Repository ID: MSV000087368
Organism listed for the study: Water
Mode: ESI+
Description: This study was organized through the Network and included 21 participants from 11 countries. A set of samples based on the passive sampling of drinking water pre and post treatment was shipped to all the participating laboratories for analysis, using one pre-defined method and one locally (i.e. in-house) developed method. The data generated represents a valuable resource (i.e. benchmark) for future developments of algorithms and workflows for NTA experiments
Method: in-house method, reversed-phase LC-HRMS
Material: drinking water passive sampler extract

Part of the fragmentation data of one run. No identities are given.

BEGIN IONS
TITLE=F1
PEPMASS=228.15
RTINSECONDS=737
55.053 71
79.052 82
83.049 58
91.052 100
93.069 74
93.071 58
105.066 58
105.069 86
109.062 55
115.051 62
121.063 66
122.059 58
136.073 77
163.074 55
END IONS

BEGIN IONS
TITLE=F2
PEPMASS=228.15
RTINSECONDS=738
55.053 68
77.036 64
79.052 59
91.054 100
93.069 90
105.066 62
105.069 60
119.085 54
122.056 49
122.059 63
128.060 44
145.062 46
150.091 58
163.074 50
END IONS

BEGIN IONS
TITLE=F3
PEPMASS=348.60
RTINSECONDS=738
98.057 40
110.060 38
121.062 48
124.074 47
135.076 39
157.099 35
166.083 100
166.089 74
215.106 38
226.098 34
232.095 42
265.118 34
337.144 37
346.117 36
END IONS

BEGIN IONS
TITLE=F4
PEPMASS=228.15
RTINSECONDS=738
77.036 53
79.051 60
79.054 68
91.051 71
91.054 100
93.069 74
105.065 69
105.068 71
105.071 57
119.084 62
122.057 56
145.063 54
150.089 53
163.072 56
END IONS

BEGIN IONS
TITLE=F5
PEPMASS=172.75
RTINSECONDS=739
55.053 99
55.056 56
56.941 69
67.055 55
72.936 54
77.037 82
79.052 64
91.052 79
91.055 84
105.068 62
107.047 100
115.051 50
135.042 89
135.045 62
END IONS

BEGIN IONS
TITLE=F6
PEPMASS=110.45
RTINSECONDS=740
51.023 8
53.038 8
55.053 10
55.934 95
56.941 24
57.934 19
58.064 100
59.070 18
59.072 23
67.052 10
71.928 9
72.936 48
77.037 11
81.935 70
END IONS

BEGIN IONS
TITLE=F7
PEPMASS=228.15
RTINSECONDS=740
55.054 59
67.052 60
77.037 64
79.052 61
79.055 56
83.047 50
91.054 100
93.069 78
105.066 61
105.069 55
110.057 57
117.068 50
119.082 48
163.074 51
END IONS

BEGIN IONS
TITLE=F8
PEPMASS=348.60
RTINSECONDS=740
81.033 30
98.055 21
98.061 44
112.075 24
124.076 24
166.080 67
166.083 100
167.084 29
227.106 21
265.116 27
265.121 31
332.193 21
335.139 22
344.150 24
END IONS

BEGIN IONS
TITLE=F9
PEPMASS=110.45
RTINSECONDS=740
55.053 8
55.934 100
56.941 20
57.934 22
58.065 94
59.072 25
60.985 8
62.928 8
71.930 8
72.936 49
77.037 11
80.049 7
81.937 79
91.054 8
END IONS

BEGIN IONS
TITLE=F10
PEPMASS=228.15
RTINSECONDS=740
55.053 47
77.036 44
79.051 61
79.054 80
91.054 100
93.067 73
93.070 65
105.066 68
117.067 61
119.084 71
119.087 48
121.063 57
122.059 47
129.068 49
END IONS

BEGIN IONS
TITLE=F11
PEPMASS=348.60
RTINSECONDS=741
98.058 43
110.057 29
112.074 30
124.074 32
135.079 29
152.068 34
162.088 31
166.080 44
166.085 100
201.092 29
265.114 30
317.115 31
334.176 29
346.164 35
END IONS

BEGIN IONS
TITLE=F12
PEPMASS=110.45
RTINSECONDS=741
55.934 86
56.941 20
57.935 20
58.064 100
59.072 33
60.986 8
71.928 8
71.931 9
72.937 99
77.037 8
77.039 8
80.047 8
81.937 67
91.053 9
END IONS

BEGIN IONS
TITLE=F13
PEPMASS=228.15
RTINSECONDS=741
55.053 67
77.036 51
79.052 76
91.053 100
93.069 72
105.069 77
111.040 49
117.070 68
119.084 64
121.062 62
128.063 50
134.095 48
162.089 70
163.074 55
END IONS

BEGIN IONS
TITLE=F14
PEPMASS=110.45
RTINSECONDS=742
53.038 7
55.934 100
56.941 24
57.934 21
58.064 96
59.071 23
59.073 30
59.931 8
71.928 8
72.936 40
77.038 9
80.049 7
81.937 75
91.053 6
END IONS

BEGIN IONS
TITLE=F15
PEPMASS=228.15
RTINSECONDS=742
77.037 45
79.052 54
91.052 100
93.069 64
105.066 49
105.069 67
108.079 42
110.057 42
111.042 42
115.052 48
117.068 47
119.082 47
121.063 51
162.089 46
END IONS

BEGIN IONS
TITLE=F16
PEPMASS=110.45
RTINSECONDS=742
55.052 7
55.934 85
56.941 20
57.934 22
58.064 96
59.073 26
59.930 9
62.928 8
72.937 100
77.036 10
77.038 9
79.052 7
80.049 7
81.937 69
END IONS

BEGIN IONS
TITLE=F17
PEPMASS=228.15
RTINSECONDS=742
55.054 64
77.037 70
79.054 67
83.048 53
91.052 100
91.055 99
93.069 78
105.068 79
111.040 54
117.067 69
117.073 55
119.084 91
162.088 55
163.070 54
END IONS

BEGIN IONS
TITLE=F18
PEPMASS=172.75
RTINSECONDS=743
56.940 79
56.942 76
77.036 82
77.038 72
79.051 66
79.054 72
91.052 99
91.056 85
105.068 66
107.045 80
115.052 79
123.116 73
135.042 100
135.046 71
END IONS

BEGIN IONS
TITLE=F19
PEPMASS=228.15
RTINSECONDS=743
55.053 53
77.037 57
79.054 80
91.052 100
91.056 75
93.070 85
105.068 83
105.071 64
117.068 63
119.082 74
119.085 55
121.062 59
123.078 49
128.060 54
END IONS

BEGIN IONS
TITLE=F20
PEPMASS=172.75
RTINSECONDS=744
55.053 64
56.941 56
65.038 47
72.938 47
77.037 67
79.050 49
81.068 51
91.053 100
97.968 47
105.068 53
107.047 52
107.050 49
120.077 52
135.042 75
END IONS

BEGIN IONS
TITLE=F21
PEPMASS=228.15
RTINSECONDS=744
77.037 65
79.051 75
79.054 67
91.052 92
93.067 84
93.070 56
105.068 100
111.042 53
115.051 58
117.067 65
119.082 57
119.085 84
129.066 59
131.082 58
END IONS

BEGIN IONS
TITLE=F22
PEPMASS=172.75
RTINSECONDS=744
56.941 69
72.936 51
77.034 63
77.037 75
79.054 72
91.052 100
105.068 77
107.048 72
115.052 68
120.077 53
120.080 61
134.094 50
135.040 80
135.043 83
END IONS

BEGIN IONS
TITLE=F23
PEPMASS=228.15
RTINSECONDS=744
55.053 51
70.063 45
77.037 87
79.054 63
91.053 100
93.067 76
93.070 78
103.053 44
105.068 90
105.071 65
107.086 45
115.052 61
117.068 58
119.082 44
END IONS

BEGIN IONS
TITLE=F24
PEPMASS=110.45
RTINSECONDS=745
53.038 8
55.934 98
56.941 19
57.934 21
58.064 100
59.072 27
59.928 10
65.038 7
69.033 12
71.928 11
72.937 74
77.037 13
80.048 8
81.937 70
END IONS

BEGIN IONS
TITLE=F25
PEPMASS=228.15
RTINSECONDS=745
55.053 70
77.037 64
79.054 71
79.056 66
91.053 100
93.067 75
93.070 69
105.068 91
105.071 73
110.060 57
119.082 83
121.062 90
128.060 57
145.063 61
END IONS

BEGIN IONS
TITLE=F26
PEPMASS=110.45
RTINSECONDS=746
55.934 100
56.941 25
57.934 17
58.064 80
59.072 29
59.930 10
69.033 7
71.927 7
71.930 7
72.937 37
77.037 9
80.048 7
81.937 73
91.055 7
END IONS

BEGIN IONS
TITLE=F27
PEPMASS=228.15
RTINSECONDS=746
55.054 74
77.037 62
79.054 62
91.051 86
91.053 100
93.069 92
105.068 78
105.071 79
109.064 50
117.067 62
119.084 56
119.087 54
121.063 58
129.068 51
END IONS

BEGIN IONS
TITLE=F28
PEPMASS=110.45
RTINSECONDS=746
55.934 97
56.941 21
57.933 18
57.935 20
58.064 100
59.071 24
59.073 27
59.928 9
60.986 8
72.936 44
77.037 9
80.049 9
81.937 81
91.053 8
END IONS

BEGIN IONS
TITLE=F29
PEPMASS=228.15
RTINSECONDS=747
58.064 48
77.038 71
79.054 84
91.053 100
93.069 95
105.068 79
105.069 79
115.051 60
117.067 62
119.084 62
119.087 47
121.063 59
128.062 53
163.074 50
END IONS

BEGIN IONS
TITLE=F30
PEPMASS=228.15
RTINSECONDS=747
55.053 48
77.038 58
79.051 62
79.054 69
91.053 95
93.069 100
105.069 85
111.043 63
115.052 50
117.067 48
117.070 54
119.084 78
121.063 57
124.074 69
END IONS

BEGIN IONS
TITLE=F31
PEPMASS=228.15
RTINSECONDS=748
55.052 65
77.038 72
79.052 82
91.052 100
91.055 84
93.070 63
105.065 70
105.068 78
117.070 56
119.083 95
128.054 59
128.057 80
128.060 70
163.072 72
END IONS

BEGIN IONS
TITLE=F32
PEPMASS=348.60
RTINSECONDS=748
70.065 34
98.058 42
124.074 42
150.089 36
162.089 39
211.110 35
256.053 35
256.060 72
256.067 100
331.131 43
331.142 43
333.142 38
333.153 37
346.172 36
END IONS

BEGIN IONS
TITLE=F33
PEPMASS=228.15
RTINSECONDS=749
77.036 67
77.038 70
79.052 58
91.053 100
93.067 72
105.068 86
107.085 50
115.054 50
117.070 70
119.080 71
119.083 66
124.074 54
128.055 89
128.059 90
END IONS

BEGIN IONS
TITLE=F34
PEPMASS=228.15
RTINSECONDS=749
55.053 59
70.064 59
77.038 67
79.054 62
91.053 100
93.069 81
105.068 92
105.070 87
115.052 71
117.068 60
119.083 90
121.063 67
124.074 67
128.057 98
END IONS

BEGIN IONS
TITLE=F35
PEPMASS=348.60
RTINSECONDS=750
98.057 5
98.060 7
212.035 6
212.039 6
213.017 9
213.021 12
256.065 100
257.065 13
257.070 10
281.149 5
331.139 8
331.149 6
337.131 5
337.136 7
END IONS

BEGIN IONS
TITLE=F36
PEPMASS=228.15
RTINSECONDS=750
55.054 49
70.064 45
79.052 54
91.053 100
93.064 51
93.067 79
93.070 71
105.068 85
117.068 46
119.083 57
121.063 53
128.055 69
128.059 66
213.021 62
END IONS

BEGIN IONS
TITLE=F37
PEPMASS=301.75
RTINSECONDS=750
85.074 11
98.057 9
98.060 6
107.083 5
111.052 5
121.062 9
132.061 6
133.068 5
160.058 8
290.184 100
291.185 14
291.190 13
291.194 11
291.199 8
END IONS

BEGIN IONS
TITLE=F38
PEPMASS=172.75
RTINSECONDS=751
55.053 74
56.941 64
72.937 57
77.038 83
91.052 100
105.070 58
107.047 84
108.043 60
115.054 61
120.080 57
128.059 53
135.038 63
135.043 90
135.046 54
END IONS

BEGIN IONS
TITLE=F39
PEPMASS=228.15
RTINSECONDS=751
55.053 63
70.063 45
77.037 52
79.052 78
91.052 100
93.069 89
105.068 83
111.040 49
115.054 51
117.068 45
124.075 45
128.059 56
145.100 49
213.021 71
END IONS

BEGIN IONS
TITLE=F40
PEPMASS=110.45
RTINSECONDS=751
53.038 7
55.053 7
55.934 100
56.940 18
56.942 22
57.934 18
58.065 73
59.072 26
59.929 10
71.928 11
72.936 36
77.039 8
80.049 7
81.937 86
END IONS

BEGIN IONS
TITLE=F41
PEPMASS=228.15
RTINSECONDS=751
77.037 67
79.054 68
91.052 100
93.069 70
105.068 68
105.070 68
111.040 49
117.067 56
119.083 65
121.062 50
124.075 49
128.062 47
213.019 60
213.023 75
END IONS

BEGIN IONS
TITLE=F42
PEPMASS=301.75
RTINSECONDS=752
85.074 8
98.058 7
111.052 5
121.062 7
121.065 5
132.063 7
133.065 5
160.056 5
205.131 5
290.187 100
291.175 5
291.185 12
291.190 19
291.199 6
END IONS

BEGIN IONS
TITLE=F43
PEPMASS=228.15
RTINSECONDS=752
55.053 86
58.063 52
77.038 55
79.052 79
79.055 77
91.052 100
93.069 88
105.066 61
105.069 86
115.055 52
121.063 53
124.075 58
128.059 56
213.019 63
END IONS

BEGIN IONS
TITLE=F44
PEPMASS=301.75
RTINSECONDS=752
85.073 10
98.058 8
98.062 7
111.055 10
120.078 7
132.064 7
160.056 8
161.063 6
173.094 6
223.142 6
290.187 100
291.187 14
291.192 15
294.214 6
END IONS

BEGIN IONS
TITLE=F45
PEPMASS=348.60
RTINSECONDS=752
110.058 4
212.037 9
213.015 8
213.021 13
213.031 6
256.065 100
257.065 10
257.072 9
258.066 5
330.166 4
330.179 4
334.165 4
337.139 4
345.146 7
END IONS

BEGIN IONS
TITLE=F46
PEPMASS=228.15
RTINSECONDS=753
55.052 52
55.054 74
70.064 59
77.037 72
79.052 60
91.053 100
93.067 88
105.066 78
105.069 81
115.054 51
121.065 68
129.068 56
145.062 52
147.079 55
END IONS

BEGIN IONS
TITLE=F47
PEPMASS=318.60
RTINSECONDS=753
98.058 29
124.074 33
131.084 25
138.093 29
152.067 24
152.070 39
152.075 25
185.094 31
237.120 100
237.128 81
277.112 25
312.174 25
316.138 30
316.145 25
END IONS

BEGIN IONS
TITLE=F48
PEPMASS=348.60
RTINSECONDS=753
98.060 8
124.074 9
124.077 9
152.068 8
180.064 10
212.039 9
213.021 12
256.062 100
256.067 91
257.068 10
257.072 9
330.169 9
330.179 11
331.162 11
END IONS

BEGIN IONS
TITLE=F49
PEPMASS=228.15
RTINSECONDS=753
55.052 50
77.038 56
79.052 67
79.055 63
91.053 100
93.069 62
93.071 51
105.068 84
110.058 60
115.051 57
119.083 53
121.065 69
124.075 57
128.062 66
END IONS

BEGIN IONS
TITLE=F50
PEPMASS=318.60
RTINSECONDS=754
98.058 39
136.073 23
152.067 32
152.070 36
209.089 29
219.071 28
231.099 22
237.120 72
237.124 100
238.130 23
275.127 22
316.123 22
316.130 32
316.135 29
END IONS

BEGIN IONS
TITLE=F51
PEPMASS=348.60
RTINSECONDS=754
152.068 26
162.089 21
176.075 18
180.065 19
194.113 21
256.062 100
256.074 30
257.072 19
330.174 52
330.182 41
333.147 20
337.126 18
337.146 19
344.161 18
END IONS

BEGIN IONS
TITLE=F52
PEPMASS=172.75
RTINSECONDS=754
55.054 94
56.941 85
65.038 70
77.037 88
79.052 58
79.055 83
91.055 99
97.966 60
105.066 70
105.069 56
107.047 94
135.040 100
135.043 95
150.008 85
END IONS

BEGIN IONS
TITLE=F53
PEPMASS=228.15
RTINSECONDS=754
55.053 67
77.037 53
79.054 66
91.051 79
91.053 100
93.069 90
105.068 65
105.070 65
111.042 53
115.054 56
119.083 50
121.063 53
124.074 58
131.084 52
END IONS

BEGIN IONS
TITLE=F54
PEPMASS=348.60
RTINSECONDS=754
136.076 28
256.058 36
256.065 43
256.074 28
330.164 28
330.176 100
330.182 83
330.187 46
331.187 31
332.192 27
337.134 29
337.139 41
337.144 30
344.158 26
END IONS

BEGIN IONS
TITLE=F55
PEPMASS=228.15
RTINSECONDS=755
55.053 49
77.038 57
79.054 52
83.048 45
91.052 100
93.070 82
105.066 46
105.070 52
107.048 44
107.083 51
110.058 43
111.043 44
119.083 50
208.063 49
END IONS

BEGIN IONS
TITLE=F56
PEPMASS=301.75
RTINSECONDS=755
86.056 12
95.084 17
98.058 49
132.060 13
132.064 14
138.090 97
138.093 50
223.144 100
224.152 15
279.201 13
279.205 20
279.210 16
296.225 13
296.235 16
END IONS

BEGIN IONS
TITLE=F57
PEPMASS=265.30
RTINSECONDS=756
55.017 79
70.064 38
86.060 37
105.066 39
105.069 41
109.064 42
110.060 54
121.102 38
133.099 40
154.050 100
154.054 80
159.077 38
259.102 43
259.106 47
END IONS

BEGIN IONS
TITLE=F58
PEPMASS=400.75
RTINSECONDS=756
89.059 81
124.075 56
145.082 59
145.087 59
337.128 75
337.136 87
337.141 100
374.198 60
374.204 56
377.148 64
379.138 60
383.203 56
390.165 57
393.155 52
END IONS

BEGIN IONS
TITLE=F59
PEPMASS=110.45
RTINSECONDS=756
51.023 10
55.054 9
55.934 100
56.941 22
57.069 13
57.934 27
58.064 95
59.072 36
69.033 11
71.927 9
72.936 44
77.037 16
80.049 8
81.937 95
END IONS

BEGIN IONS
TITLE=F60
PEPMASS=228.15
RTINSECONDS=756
77.038 3
79.054 5
91.052 6
91.055 5
93.069 5
105.068 6
119.085 3
137.077 15
137.080 15
181.052 50
208.063 100
209.060 5
209.069 4
210.056 3
END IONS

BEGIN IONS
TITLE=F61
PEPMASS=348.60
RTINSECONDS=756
98.057 31
98.060 42
124.074 30
150.091 30
164.104 35
210.070 57
249.154 43
329.142 29
330.166 33
330.171 37
330.176 33
337.134 100
337.141 59
337.146 39
END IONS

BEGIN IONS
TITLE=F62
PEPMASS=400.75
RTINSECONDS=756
89.058 100
98.061 41
133.086 45
145.083 68
337.134 46
337.146 47
357.144 39
374.198 48
374.204 48
374.212 42
376.183 41
377.178 47
390.193 46
394.163 40
END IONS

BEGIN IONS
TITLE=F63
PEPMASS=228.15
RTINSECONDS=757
137.079 19
181.052 56
207.058 3
208.063 100
209.064 5
210.060 3
END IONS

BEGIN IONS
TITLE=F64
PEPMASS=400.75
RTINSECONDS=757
89.056 79
89.060 92
133.084 100
133.089 54
145.083 75
145.087 54
337.134 48
337.139 45
374.171 53
374.204 40
377.126 45
378.198 42
390.198 50
393.127 40
END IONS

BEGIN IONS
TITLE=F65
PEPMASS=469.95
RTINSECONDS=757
434.191 35
437.198 37
437.215 32
439.178 39
439.190 100
439.208 36
454.161 34
454.182 38
455.152 41
455.158 36
455.167 37
456.180 33
456.201 39
459.145 33
END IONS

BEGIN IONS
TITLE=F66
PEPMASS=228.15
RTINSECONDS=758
98.068 2
137.080 20
181.052 56
207.060 3
208.063 100
209.065 3
210.056 3
END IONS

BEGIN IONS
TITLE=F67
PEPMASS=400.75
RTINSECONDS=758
89.058 100
101.059 53
133.081 86
133.084 84
133.088 56
145.085 66
374.204 57
375.147 45
379.149 62
386.113 37
388.196 40
392.167 44
393.163 37
398.142 43
END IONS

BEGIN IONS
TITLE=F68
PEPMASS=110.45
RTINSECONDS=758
55.053 10
55.934 100
56.941 22
56.943 16
57.934 23
58.064 93
59.072 29
65.038 10
71.930 11
72.937 37
77.036 9
77.038 12
80.049 9
81.937 80
END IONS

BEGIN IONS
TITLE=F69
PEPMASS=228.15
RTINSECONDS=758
70.055 2
98.068 2
137.080 25
180.048 2
181.052 74
207.060 4
208.065 100
209.065 3
210.058 4
END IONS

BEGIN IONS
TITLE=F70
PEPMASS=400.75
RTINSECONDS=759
89.059 79
101.059 31
110.059 29
125.058 26
133.084 100
145.084 44
145.087 25
180.064 25
377.137 24
385.093 25
391.195 26
393.205 32
393.211 24
395.156 25
END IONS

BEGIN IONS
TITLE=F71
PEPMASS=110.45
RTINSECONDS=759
55.934 93
56.939 13
56.941 24
57.935 24
58.064 100
59.073 35
59.929 9
60.984 8
65.038 9
71.928 11
72.936 55
77.038 14
80.048 13
81.938 84
END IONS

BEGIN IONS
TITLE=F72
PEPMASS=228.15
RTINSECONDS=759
70.055 2
98.069 3
137.080 28
149.079 2
180.049 3
181.052 75
183.049 2
207.060 5
208.063 100
209.067 2
210.058 4
END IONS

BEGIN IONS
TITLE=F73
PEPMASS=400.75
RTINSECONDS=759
89.056 58
89.060 95
133.083 100
133.086 85
133.089 46
371.125 41
371.160 36
372.156 45
374.196 39
378.166 40
386.138 44
391.184 39
393.205 71
393.213 41
END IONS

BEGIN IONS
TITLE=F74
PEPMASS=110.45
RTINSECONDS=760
53.038 7
55.053 7
55.934 81
56.941 21
57.935 18
58.064 100
59.071 23
59.073 23
59.076 8
59.928 10
72.936 68
77.037 14
80.048 8
81.937 74
END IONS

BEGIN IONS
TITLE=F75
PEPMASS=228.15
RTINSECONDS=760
98.068 2
137.080 23
180.049 2
181.052 72
207.060 5
208.063 100
209.065 3
210.060 4
END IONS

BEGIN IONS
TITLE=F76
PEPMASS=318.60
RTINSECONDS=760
89.059 100
110.059 15
124.072 11
131.084 12
133.078 12
133.081 28
133.084 45
161.095 14
213.087 11
275.104 11
310.121 12
312.129 11
313.112 10
316.163 10
END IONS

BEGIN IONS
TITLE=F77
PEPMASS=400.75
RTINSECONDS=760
89.058 72
133.084 100
133.088 70
145.085 33
205.097 33
243.109 34
360.085 29
376.159 34
380.175 34
384.149 30
391.187 30
393.155 29
393.205 59
393.213 60
END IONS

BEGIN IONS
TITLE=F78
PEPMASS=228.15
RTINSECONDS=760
137.080 17
181.052 58
207.058 3
208.063 100
209.065 3
210.058 3
END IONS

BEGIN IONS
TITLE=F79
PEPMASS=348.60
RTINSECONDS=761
89.055 34
89.058 100
124.074 19
133.084 63
152.070 17
177.111 16
289.111 16
327.074 17
327.194 20
327.199 22
327.204 19
343.112 19
343.117 24
343.125 20
END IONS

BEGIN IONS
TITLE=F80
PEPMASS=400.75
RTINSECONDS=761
89.056 57
89.059 53
133.086 76
162.054 46
351.165 56
378.182 48
381.134 58
388.149 45
390.171 49
391.186 56
393.199 99
393.210 100
393.216 72
393.222 46
END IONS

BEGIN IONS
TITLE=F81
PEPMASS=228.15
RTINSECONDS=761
98.068 2
137.079 17
181.052 48
207.058 3
208.063 100
209.067 3
210.058 2
END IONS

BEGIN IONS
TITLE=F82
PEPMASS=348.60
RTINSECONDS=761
89.059 100
133.081 55
133.084 59
150.093 31
159.081 24
195.114 25
327.201 35
327.209 30
333.145 37
339.145 25
343.117 33
343.125 31
343.133 29
343.166 27
END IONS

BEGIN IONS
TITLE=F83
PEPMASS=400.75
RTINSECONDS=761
89.059 62
381.117 54
384.163 55
388.177 62
388.218 53
391.148 52
391.198 57
392.153 54
393.197 63
393.205 94
393.210 100
393.219 85
393.227 55
395.156 69
END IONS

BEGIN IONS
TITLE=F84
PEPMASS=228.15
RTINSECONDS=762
77.038 2
79.054 2
91.053 4
93.069 3
93.071 2
105.069 3
137.080 15
180.045 2
181.052 50
207.056 3
207.060 3
208.063 100
209.067 3
210.058 3
END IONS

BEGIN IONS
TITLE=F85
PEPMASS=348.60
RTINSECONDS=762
89.058 100
110.060 34
124.074 33
133.084 75
133.088 49
164.070 39
175.073 37
177.062 33
189.088 35
333.140 32
335.159 35
343.115 35
344.150 36
345.172 33
END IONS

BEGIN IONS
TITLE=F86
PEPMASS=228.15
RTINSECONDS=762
55.054 5
77.038 5
79.052 5
91.053 6
93.067 6
105.069 9
119.085 4
137.079 21
146.056 4
181.052 53
207.056 5
207.060 5
208.061 100
209.069 4
END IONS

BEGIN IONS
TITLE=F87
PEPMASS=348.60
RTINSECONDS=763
89.058 100
109.065 53
110.060 54
111.042 66
133.083 72
138.053 58
150.089 58
162.089 74
189.086 56
215.081 59
227.104 63
330.161 58
344.153 71
346.166 58
END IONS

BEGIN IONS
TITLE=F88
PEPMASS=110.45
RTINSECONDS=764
51.022 7
55.053 7
55.934 85
56.941 20
57.935 23
58.064 100
59.072 27
59.928 10
71.927 8
72.936 57
77.036 9
77.039 8
80.048 8
81.937 79
END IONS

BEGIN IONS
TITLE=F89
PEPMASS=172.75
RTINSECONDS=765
55.052 54
55.054 56
56.941 58
77.037 62
79.054 55
91.052 100
105.068 72
105.071 55
107.047 59
107.050 71
115.051 59
115.054 78
128.059 57
135.043 70
END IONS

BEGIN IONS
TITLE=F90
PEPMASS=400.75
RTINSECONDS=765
124.072 69
162.088 75
306.178 100
373.137 72
375.158 64
376.173 74
377.118 67
381.191 75
383.173 67
386.174 63
387.132 65
390.165 68
393.155 76
394.188 68
END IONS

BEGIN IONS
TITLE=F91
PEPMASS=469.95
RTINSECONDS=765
190.121 36
435.175 56
437.186 43
439.190 42
444.159 32
444.215 33
445.168 31
446.206 32
454.207 33
457.240 47
461.268 56
461.277 100
461.289 34
464.179 36
END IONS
